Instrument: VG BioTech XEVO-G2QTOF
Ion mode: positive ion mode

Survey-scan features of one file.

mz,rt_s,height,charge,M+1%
160.985,571,1.2e2,-,-
280.231,571,1.6e2,-,-
91.502,572,3.2e2,-,-
140.994,572,2.5e2,-,-
190.957,572,1.7e2,-,-
227.202,572,1.3e2,-,-
163.036,572,3.2e2,-,-
130.048,572,3.4e2,-,-
142.992,572,1.3e2,-,-
297.240,572,1.3e2,-,-
280.240,572,1.2e2,-,-
186.954,572,1.1e2,-,-
147.930,572,1.9e2,-,-
182.963,572,1.7e2,-,-
250.130,572,1.6e2,-,-
449.110,572,1.1e2,-,-
148.059,573,2.3e2,-,-
94.045,573,1.7e2,-,-
156.988,573,1.1e2,-,-
138.092,573,1.1e2,-,-
142.123,573,1.7e2,-,-
265.156,573,1.3e2,-,-
224.171,573,2.9e2,-,-
186.977,573,2.4e2,-,-
286.904,573,1.5e2,-,-
224.161,574,3.1e2,-,-
149.930,574,1.9e2,-,-
176.092,574,2.1e2,-,-
153.126,574,1.6e2,-,-
381.073,574,1.3e2,-,-
130.051,575,2.4e2,-,-
225.167,575,1.2e2,-,-
131.531,575,2.5e2,-,-
176.089,575,2.0e2,-,-
94.044,575,1.7e2,-,-
435.252,575,1.6e2,-,-
195.992,575,1.4e2,-,-
143.960,575,1.4e2,-,-
355.408,575,1.3e2,-,-
160.096,575,1.3e2,-,-
141.984,575,3.0e2,-,-
140.994,575,2.5e2,-,-
354.403,576,3.2e2,-,-
142.120,576,2.0e2,-,-
188.958,576,1.7e2,-,-
142.989,576,1.7e2,-,-
354.410,576,5.1e2,1,26
156.992,576,2.7e2,-,-
113.022,576,1.4e2,-,-
182.960,576,1.3e2,-,-
165.982,576,1.2e2,-,-
99.512,576,1.5e2,-,-
140.997,576,1.5e2,-,-
151.035,576,1.1e2,-,-
284.913,577,2.2e2,-,-
112.515,577,1.3e2,-,-
91.502,577,2.6e2,-,-
114.015,577,1.2e2,-,-
163.039,577,4.0e2,-,-
110.020,577,1.9e2,-,-
250.131,577,1.3e2,-,-
138.054,577,1.2e2,-,-
188.977,577,1.1e2,-,-
281.256,577,1.1e2,-,-
279.232,578,3.2e2,-,-
163.037,578,3.2e2,-,-
509.185,578,1.7e2,-,-
140.990,578,1.5e2,-,-
281.245,578,1.4e2,-,-
252.144,578,1.2e2,-,-
224.171,578,1.4e2,-,-
255.234,579,3.1e2,-,-
141.984,579,3.0e2,-,-
142.123,579,1.7e2,-,-
203.179,579,1.3e2,-,-
648.216,579,1.3e2,-,-
251.142,579,3.3e2,-,-
130.049,579,2.8e2,-,-
171.152,579,1.4e2,-,-
190.956,579,1.4e2,-,-
251.138,579,5.1e2,-,-
101.070,579,1.8e2,-,-
156.993,579,1.6e2,-,-
182.965,579,1.6e2,-,-
381.080,579,1.3e2,-,-
355.104,579,1.2e2,-,-
176.092,580,2.1e2,-,-
121.066,580,2.1e2,-,-
121.063,580,1.8e2,-,-
99.512,580,1.4e2,-,-
186.978,581,2.6e2,-,-
90.499,581,2.5e2,-,-
165.985,581,1.8e2,-,-
284.915,581,1.6e2,-,-
102.032,581,1.2e2,-,-
224.163,582,4.1e2,-,-
94.044,582,1.6e2,-,-
449.110,582,1.4e2,-,-
115.964,582,1.1e2,-,-
116.069,582,1.1e2,-,-
160.982,582,1.6e2,-,-
149.930,582,1.4e2,-,-
160.097,582,1.3e2,-,-
153.129,582,1.2e2,-,-
142.123,582,3.0e2,-,-
132.530,582,1.3e2,-,-
112.519,583,3.0e2,-,-
295.221,583,1.2e2,-,-
113.016,583,3.4e2,-,-
186.985,583,1.9e2,-,-
188.954,583,1.4e2,-,-
251.136,583,4.8e2,-,-
91.503,583,2.6e2,-,-
148.059,583,1.6e2,-,-
185.987,583,1.2e2,-,-
178.992,584,1.4e2,-,-
224.160,584,2.4e2,-,-
281.254,584,1.4e2,-,-
156.988,584,2.0e2,-,-
355.104,584,1.7e2,-,-
143.958,584,1.2e2,-,-
140.994,585,2.6e2,-,-
284.909,585,1.7e2,-,-
171.151,585,1.3e2,-,-
283.263,585,2.0e2,-,-
149.986,585,1.2e2,-,-
255.232,585,3.4e2,-,-
182.960,585,1.8e2,-,-
335.198,585,1.7e2,-,-
114.015,585,1.3e2,-,-
99.514,585,1.2e2,-,-
190.957,585,1.9e2,-,-
129.053,585,1.6e2,-,-
153.124,585,1.3e2,-,-
138.055,585,1.1e2,-,-
163.038,586,3.4e2,-,-
195.995,586,1.8e2,-,-
109.521,586,1.2e2,-,-
186.981,586,3.1e2,-,-
281.250,586,2.3e2,-,-
141.984,586,2.2e2,-,-
188.958,586,2.1e2,-,-
121.062,586,2.1e2,-,-
91.503,586,1.9e2,-,-
279.230,587,3.0e2,-,-
227.201,587,1.3e2,-,-
399.251,587,1.2e2,-,-
295.226,587,1.2e2,-,-
176.094,587,1.7e2,-,-
140.996,587,1.6e2,-,-
110.022,587,1.4e2,-,-
90.499,587,1.3e2,-,-
147.931,587,1.3e2,-,-
138.091,587,1.1e2,-,-
110.018,587,2.2e2,-,-
171.146,587,1.1e2,-,-
111.519,587,3.4e2,-,-
148.059,587,1.7e2,-,-
454.292,587,1.6e2,-,-
213.182,587,1.2e2,-,-
131.532,588,3.5e2,-,-
158.961,588,2.2e2,-,-
284.910,588,1.7e2,-,-
109.521,588,1.4e2,-,-
91.506,588,2.1e2,-,-
142.120,588,1.8e2,-,-
151.034,588,1.4e2,-,-
160.100,588,1.2e2,-,-
140.990,588,1.1e2,-,-
648.203,588,1.9e2,1,34
176.088,588,1.6e2,-,-
277.183,588,1.5e2,-,-
171.149,588,1.1e2,-,-
101.071,589,1.1e2,-,-
496.342,589,3.6e2,-,-
141.981,589,3.4e2,-,-
454.297,589,1.4e2,-,-
139.990,589,4.4e2,-,-
335.192,589,1.4e2,-,-
132.532,589,1.3e2,-,-
160.982,589,1.1e2,-,-
147.932,590,1.7e2,-,-
143.958,590,1.2e2,-,-
186.982,590,3.7e2,-,-
148.062,590,2.8e2,-,-
121.065,590,2.1e2,-,-
176.092,592,1.8e2,-,-
278.216,592,1.7e2,-,-
283.267,592,1.5e2,-,-
225.192,592,1.2e2,-,-
91.505,592,1.8e2,-,-
149.931,592,1.4e2,-,-
295.226,593,5.2e2,-,-
256.917,593,1.2e2,-,-
296.225,593,1.1e2,-,-
279.232,593,2.7e2,-,-
278.223,593,1.6e2,-,-
101.070,593,1.5e2,-,-
284.916,593,1.4e2,-,-
165.983,593,1.3e2,-,-
140.995,593,2.7e2,-,-
333.184,593,1.6e2,-,-
111.518,593,2.8e2,-,-
131.533,593,2.6e2,-,-
223.988,593,1.8e2,-,-
158.960,594,1.4e2,-,-
286.911,594,1.3e2,-,-
142.989,594,1.1e2,-,-
142.121,594,2.5e2,-,-
91.006,594,1.2e2,-,-
176.096,595,1.5e2,-,-
284.913,595,1.4e2,-,-
116.069,595,1.4e2,-,-
223.998,595,1.2e2,-,-
90.502,595,3.5e2,-,-
163.040,595,2.9e2,-,-
283.266,595,2.0e2,-,-
449.107,595,1.4e2,-,-
252.139,595,1.4e2,-,-
255.231,595,3.2e2,-,-
102.033,595,1.2e2,-,-
335.209,595,1.1e2,-,-
149.931,596,1.3e2,-,-
182.966,596,1.5e2,-,-
109.519,596,1.1e2,-,-
171.143,597,1.5e2,-,-
148.056,597,1.3e2,-,-
381.077,597,1.2e2,-,-
99.511,597,1.6e2,-,-
297.244,597,1.2e2,-,-
143.957,597,1.2e2,-,-
188.956,597,1.8e2,-,-
648.205,597,1.3e2,-,-
151.037,597,1.4e2,-,-
130.046,598,2.3e2,-,-
176.092,598,1.7e2,-,-
158.985,598,1.2e2,-,-
255.234,598,2.4e2,-,-
281.251,598,1.8e2,-,-
224.173,598,1.4e2,-,-
381.084,598,1.3e2,-,-
251.139,599,4.5e2,-,-
176.088,599,2.1e2,-,-
255.238,599,1.4e2,-,-
111.522,600,2.9e2,-,-
284.910,600,2.0e2,-,-
165.980,600,1.8e2,-,-
158.959,600,1.5e2,-,-
279.239,600,1.3e2,-,-
250.132,600,2.0e2,-,-
188.962,600,1.3e2,-,-
148.060,600,3.5e2,-,-
104.105,600,1.3e2,-,-
178.985,600,1.2e2,-,-
90.507,602,5.4e2,-,-
186.980,602,4.9e2,-,-
113.017,602,4.5e2,-,-
110.020,602,2.9e2,-,-
94.046,602,2.0e2,-,-
195.995,602,1.6e2,-,-
188.954,602,2.0e2,-,-
151.035,602,1.8e2,-,-
256.918,602,1.7e2,-,-
121.059,602,1.2e2,-,-
223.988,603,2.8e2,-,-
355.098,603,2.1e2,-,-
317.109,603,1.7e2,-,-
150.026,603,1.6e2,-,-
449.105,603,1.3e2,-,-
141.983,603,3.1e2,-,-
224.163,604,4.6e2,-,-
121.064,604,2.6e2,-,-
160.982,604,1.4e2,-,-
335.195,604,1.2e2,-,-
163.040,604,3.4e2,-,-
509.181,604,1.3e2,-,-
281.247,604,2.8e2,-,-
299.259,604,1.3e2,-,-
279.160,604,3.9e2,-,-
109.521,604,1.9e2,-,-
648.189,604,1.2e2,-,-
153.127,604,1.1e2,-,-
251.134,605,3.8e2,-,-
205.091,605,1.4e2,-,-
104.106,605,1.3e2,-,-
101.072,605,1.2e2,-,-
158.985,605,1.2e2,-,-
190.957,605,1.9e2,-,-
171.148,605,1.1e2,-,-
130.049,605,3.0e2,-,-
381.078,605,1.6e2,-,-
205.084,605,1.6e2,-,-
176.090,605,2.6e2,-,-
142.122,606,2.8e2,-,-
114.017,606,1.5e2,-,-
102.127,606,1.3e2,-,-
158.120,606,1.1e2,-,-
156.991,606,2.9e2,-,-
115.963,606,1.2e2,-,-
116.070,607,1.2e2,-,-
138.091,607,1.2e2,-,-
101.069,607,1.2e2,-,-
91.503,607,4.5e2,-,-
279.157,607,2.5e2,-,-
121.067,607,1.6e2,-,-
284.916,607,2.3e2,-,-
158.961,607,2.0e2,-,-
113.100,607,1.1e2,-,-
163.036,607,2.8e2,-,-
449.111,607,1.1e2,-,-
140.993,608,2.9e2,-,-
252.141,608,1.5e2,-,-
297.241,608,1.2e2,-,-
281.252,608,1.6e2,-,-
284.910,608,2.2e2,-,-
223.990,608,2.1e2,-,-
149.020,609,5.3e2,-,-
182.962,609,2.1e2,-,-
147.930,609,1.9e2,-,-
142.991,609,1.2e2,-,-
220.537,609,1.2e2,-,-
648.207,609,2.4e2,-,-
132.530,609,2.0e2,-,-
188.958,609,1.9e2,-,-
116.072,609,1.5e2,-,-
174.958,609,1.1e2,-,-
110.021,610,2.2e2,-,-
281.246,610,1.9e2,-,-
267.271,610,1.4e2,-,-
190.957,610,2.1e2,-,-
121.063,610,2.0e2,-,-
91.501,610,1.8e2,-,-
355.099,610,1.5e2,-,-
130.046,610,2.2e2,-,-
140.998,611,2.2e2,-,-
381.072,611,2.1e2,-,-
284.269,611,1.4e2,-,-
186.983,611,3.1e2,-,-
279.233,611,1.7e2,-,-
250.134,611,1.9e2,-,-
220.540,611,1.2e2,-,-
101.069,613,2.2e2,-,-
121.067,613,1.2e2,-,-
163.040,613,4.1e2,-,-
188.962,613,1.7e2,-,-
265.150,613,1.6e2,-,-
118.087,614,1.5e2,-,-
165.983,614,1.2e2,-,-
355.102,614,1.1e2,-,-
142.122,614,2.6e2,-,-
241.219,614,1.4e2,-,-
284.916,614,1.7e2,-,-
281.243,614,1.6e2,-,-
138.054,614,1.6e2,-,-
149.933,614,1.5e2,-,-
149.027,614,1.4e2,-,-
648.217,614,1.4e2,-,-
153.959,614,1.2e2,-,-
297.244,614,1.1e2,-,-
163.036,615,2.7e2,-,-
141.980,615,2.7e2,-,-
279.237,615,1.4e2,-,-
149.930,615,1.2e2,-,-
297.237,615,1.1e2,-,-
182.958,615,1.6e2,-,-
151.034,615,1.6e2,-,-
321.215,615,1.2e2,-,-
94.044,615,3.0e2,-,-
140.993,615,2.3e2,-,-
171.150,615,1.6e2,-,-
143.958,615,1.3e2,-,-
256.914,615,1.1e2,-,-
148.059,616,2.4e2,-,-
279.231,616,2.0e2,-,-
176.091,616,2.3e2,-,-
160.093,616,1.8e2,-,-
158.960,616,1.3e2,-,-
335.198,616,1.2e2,-,-
148.064,616,1.2e2,-,-
449.117,616,1.2e2,-,-
140.998,617,2.4e2,-,-
178.991,617,1.7e2,-,-
449.103,617,1.4e2,-,-
112.521,617,2.0e2,-,-
147.077,617,1.2e2,-,-
99.510,617,1.2e2,-,-
104.105,617,1.5e2,-,-
223.989,618,3.7e2,-,-
110.021,618,1.5e2,-,-
297.248,618,1.2e2,-,-
186.981,618,4.4e2,-,-
140.994,618,2.7e2,-,-
268.080,618,1.6e2,-,-
130.049,618,3.7e2,-,-
156.991,618,2.0e2,-,-
188.957,618,2.4e2,-,-
148.063,618,2.1e2,-,-
163.041,618,3.2e2,-,-
128.104,618,1.4e2,-,-
163.035,619,2.6e2,-,-
